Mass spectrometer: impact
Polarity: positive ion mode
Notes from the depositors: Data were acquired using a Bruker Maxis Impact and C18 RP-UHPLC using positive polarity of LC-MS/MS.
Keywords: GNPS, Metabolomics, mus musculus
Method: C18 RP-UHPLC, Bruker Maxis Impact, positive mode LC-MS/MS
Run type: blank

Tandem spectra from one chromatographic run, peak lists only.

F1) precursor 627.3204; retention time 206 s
#mass	I(rel)
627.3194	100.0
624.0336	18.8
625.0377	4.5
569.3179	2.2
542.0175	2.2
570.3149	1.7
560.0288	1.3

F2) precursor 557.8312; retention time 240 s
#mass	I(rel)
133.0867	100.0
177.1129	72.6
144.0768	60.2
89.0608	51.6
166.0911	26.4
221.1372	21.6
309.1871	20.1
556.2775	18.0
435.2151	14.9
240.1125	14.7

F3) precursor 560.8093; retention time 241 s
#mass	I(rel)
560.8115	100.0
133.0852	21.7
557.7990	14.2
144.0792	12.0
557.2991	6.3

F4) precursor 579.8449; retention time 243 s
#mass	I(rel)
133.0867	100.0
177.1098	72.1
89.0614	57.8
166.0908	22.8

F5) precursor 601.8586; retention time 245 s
#mass	I(rel)
133.0866	100.0
177.1141	78.3
89.0610	68.2
144.0772	39.3
102.0688	38.0
166.0879	31.6
188.1045	21.5
598.3288	20.7

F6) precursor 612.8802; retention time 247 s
#mass	I(rel)
611.3266	100.0
133.0866	43.9
177.1151	29.2
89.0614	27.8
102.0693	15.6
144.0797	13.1
166.0897	8.3
124.0798	7.3
103.0400	6.0
146.0940	5.7
221.1393	5.7
582.3227	5.7

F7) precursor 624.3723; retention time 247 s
#mass	I(rel)
622.0287	100.0
540.0062	11.2
477.9901	4.6
558.0165	3.9
393.9707	2.3
475.9945	2.3
455.9858	2.1
413.9774	1.6
541.0090	1.3
331.9527	1.3
415.9716	1.2

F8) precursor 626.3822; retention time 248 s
#mass	I(rel)
623.0345	100.0
624.0358	25.6
133.0874	10.7
541.0149	9.0
89.0622	5.6
177.1132	4.4
478.9972	4.2
476.9979	3.7
124.0815	3.6
559.0248	3.1
540.0078	3.1
542.0109	2.4
622.0214	2.2
415.9790	2.0
413.9793	1.9
456.9947	1.9
477.9884	1.7
155.1004	1.6
416.9724	1.6
393.9713	1.4
455.9847	1.4
146.0979	1.4

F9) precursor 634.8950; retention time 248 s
#mass	I(rel)
633.3409	100.0
133.0869	41.7
89.0600	28.7
177.1134	24.0
188.1061	12.0
144.0761	10.3
199.1282	9.1
166.0909	7.7
155.0999	7.1
146.0946	6.6
604.3312	5.0
124.0831	5.0
178.1189	5.0

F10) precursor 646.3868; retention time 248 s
#mass	I(rel)
133.0874	100.0
144.0786	70.8
166.0912	63.4
177.1130	61.5
89.0620	38.0
221.1372	30.4
644.0109	21.6
188.1030	20.0
644.3288	18.8
210.1176	13.8

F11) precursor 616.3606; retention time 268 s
#mass	I(rel)
133.0861	100.0
89.0610	92.6
540.0094	85.5
477.9951	52.9
558.0198	42.2
475.9986	38.2
177.1129	31.1
393.9674	29.7
124.0815	28.9
144.0784	27.9
102.0715	27.4
613.3428	24.5
147.0660	24.3
413.9780	23.3
455.9854	22.1
613.9945	22.1
415.9662	19.6

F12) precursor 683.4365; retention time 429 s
#mass	I(rel)
353.2679	100.0
683.4366	25.2
354.2726	13.3
